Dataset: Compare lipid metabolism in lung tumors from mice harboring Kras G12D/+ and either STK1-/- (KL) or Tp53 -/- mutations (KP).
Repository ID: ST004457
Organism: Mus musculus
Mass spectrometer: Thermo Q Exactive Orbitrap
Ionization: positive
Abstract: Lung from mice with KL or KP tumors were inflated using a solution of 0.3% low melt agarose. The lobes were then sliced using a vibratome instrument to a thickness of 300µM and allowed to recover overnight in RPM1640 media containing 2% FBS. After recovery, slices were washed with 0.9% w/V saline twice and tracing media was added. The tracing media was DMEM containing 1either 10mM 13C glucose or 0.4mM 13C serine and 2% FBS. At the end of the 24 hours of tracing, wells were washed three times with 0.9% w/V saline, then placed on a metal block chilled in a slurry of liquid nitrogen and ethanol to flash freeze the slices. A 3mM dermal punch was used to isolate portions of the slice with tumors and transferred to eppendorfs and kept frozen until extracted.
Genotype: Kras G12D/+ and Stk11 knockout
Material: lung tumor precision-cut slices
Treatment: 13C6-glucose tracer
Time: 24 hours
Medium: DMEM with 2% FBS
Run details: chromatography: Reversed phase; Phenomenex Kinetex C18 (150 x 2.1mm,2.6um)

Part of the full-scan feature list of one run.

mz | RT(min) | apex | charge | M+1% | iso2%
551.540 | 14.85 | 1.8e6 | - | - | -
569.551 | 14.85 | 1.3e6 | 1 | 48 | -
623.504 | 14.85 | 1.1e6 | 1 | 51 | -
951.821 | 14.87 | 4.8e6 | - | - | -
998.817 | 14.87 | 3.1e6 | 1 | 86 | -
840.729 | 14.87 | 2.2e6 | 1 | 51 | -
804.685 | 14.87 | 1.7e6 | 1 | 55 | -
927.741 | 14.88 | 4.1e6 | - | - | -
905.754 | 14.88 | 3.0e6 | - | - | -
968.761 | 14.88 | 2.4e6 | - | - | -
954.761 | 14.88 | 1.4e6 | 1 | 46 | -
599.504 | 14.89 | 3.2e6 | 1 | 35 | -
573.488 | 14.89 | 2.5e6 | 1 | 40 | -
1445.947 | 14.89 | 1.3e6 | 1 | 103 | -
1441.995 | 14.90 | 3.3e6 | 1 | 43 | 16
1423.965 | 14.90 | 3.1e6 | 1 | 101 | 41
735.615 | 14.91 | 3.2e6 | 1 | 42 | 73
730.598 | 14.91 | 2.1e6 | 1 | 48 | 67
732.554 | 14.92 | 1.4e7 | 1 | 46 | -
706.538 | 14.92 | 6.2e6 | - | - | -
674.608 | 14.92 | 6.1e6 | 1 | 53 | 14
1440.992 | 14.92 | 3.6e6 | - | - | -
806.570 | 14.92 | 2.4e6 | - | - | -
733.609 | 14.92 | 2.3e6 | - | - | -
692.619 | 14.92 | 2.3e6 | - | - | -
860.677 | 14.92 | 2.1e6 | 1 | 76 | -
734.612 | 14.92 | 2.0e6 | - | - | -
783.573 | 14.92 | 1.9e6 | - | - | -
926.781 | 14.92 | 1.9e6 | 1 | 73 | -
703.575 | 14.92 | 1.8e6 | - | - | -
766.635 | 14.92 | 1.2e6 | 1 | 59 | -
657.582 | 14.93 | 3.0e6 | 1 | 50 | 16
903.811 | 14.93 | 3.0e6 | - | - | -
831.703 | 14.95 | 3.3e6 | 1 | 35 | -
917.700 | 14.96 | 5.9e6 | - | - | -
906.760 | 14.96 | 2.4e6 | - | - | -
831.731 | 14.97 | 4.0e6 | 1 | 55 | 23
642.658 | 14.97 | 2.7e6 | 1 | 38 | 48
830.700 | 14.98 | 6.2e6 | - | - | -
938.792 | 14.98 | 2.0e6 | - | - | -
953.758 | 14.98 | 1.8e6 | - | - | -
797.663 | 14.98 | 4.7e6 | - | - | -
813.638 | 14.99 | 1.5e6 | - | - | -
712.618 | 14.99 | 1.3e6 | - | - | -
871.679 | 15.00 | 1.5e6 | - | - | -
939.796 | 15.00 | 1.3e6 | - | - | -
798.667 | 15.01 | 2.8e6 | - | - | -
910.822 | 15.01 | 1.3e6 | - | - | -
711.615 | 15.02 | 3.6e6 | - | - | -
706.598 | 15.02 | 3.3e6 | 1 | 47 | 33
709.608 | 15.02 | 2.3e6 | 1 | 66 | -
713.622 | 15.02 | 2.0e6 | 1 | 49 | -
754.692 | 15.03 | 1.2e6 | 1 | 71 | -
865.713 | 15.04 | 3.2e6 | - | - | -
664.661 | 15.04 | 2.1e6 | 1 | 52 | -
1551.364 | 15.04 | 2.1e6 | 1 | 121 | 73
1447.302 | 15.04 | 1.3e6 | 1 | 101 | 63
1529.382 | 15.05 | 1.7e6 | - | - | -
1531.393 | 15.05 | 1.3e6 | - | - | -
1478.352 | 15.06 | 2.2e6 | - | - | -
663.737 | 15.06 | 1.8e6 | - | - | -
676.640 | 15.06 | 1.3e6 | - | - | -
677.735 | 15.07 | 2.3e6 | - | - | -
648.688 | 15.08 | 8.6e6 | 1 | 55 | -
646.681 | 15.08 | 7.0e6 | 1 | 58 | -
662.684 | 15.08 | 5.8e6 | 1 | 58 | -
644.675 | 15.08 | 4.9e6 | - | - | -
680.745 | 15.08 | 4.7e6 | 1 | 53 | 104
658.721 | 15.08 | 2.4e6 | - | - | -
659.724 | 15.08 | 1.9e6 | - | - | -
1530.386 | 15.08 | 1.5e6 | - | - | -
666.698 | 15.09 | 1.2e7 | 1 | 55 | 108
670.711 | 15.09 | 1.1e7 | 1 | 41 | 70
664.691 | 15.09 | 8.2e6 | 1 | 60 | -
614.624 | 15.09 | 7.4e6 | 1 | 49 | 14
640.661 | 15.09 | 7.2e6 | 1 | 38 | -
654.707 | 15.09 | 5.1e6 | 1 | 44 | 58
688.600 | 15.09 | 4.5e6 | 1 | 39 | -
678.738 | 15.09 | 3.8e6 | 1 | 69 | -
684.759 | 15.09 | 3.7e6 | 1 | 41 | 49
674.725 | 15.09 | 3.6e6 | 1 | 52 | 87
664.741 | 15.09 | 3.6e6 | 1 | 47 | 69
660.727 | 15.09 | 3.5e6 | 1 | 63 | 97
1328.284 | 15.09 | 2.4e6 | 1 | 58 | -
849.752 | 15.09 | 1.3e6 | - | - | -
678.646 | 15.09 | 1.2e6 | - | - | -
1314.330 | 15.09 | 1.2e6 | 1 | 104 | -
658.671 | 15.10 | 8.7e6 | 1 | 42 | 42
652.700 | 15.10 | 8.1e6 | 1 | 38 | -
642.668 | 15.10 | 3.3e6 | 1 | 52 | -
673.722 | 15.10 | 2.6e6 | - | - | -
710.696 | 15.10 | 1.9e6 | 1 | 28 | -
1318.344 | 15.10 | 1.8e6 | 1 | 66 | 74
683.755 | 15.10 | 1.8e6 | - | - | -
668.754 | 15.10 | 1.7e6 | - | - | -
1316.337 | 15.10 | 1.6e6 | 1 | 72 | -
1338.319 | 15.10 | 1.1e6 | 1 | 66 | 87
645.678 | 15.11 | 2.9e6 | - | - | -
608.634 | 15.12 | 5.6e6 | 1 | 48 | -
709.692 | 15.12 | 3.4e6 | - | - | -
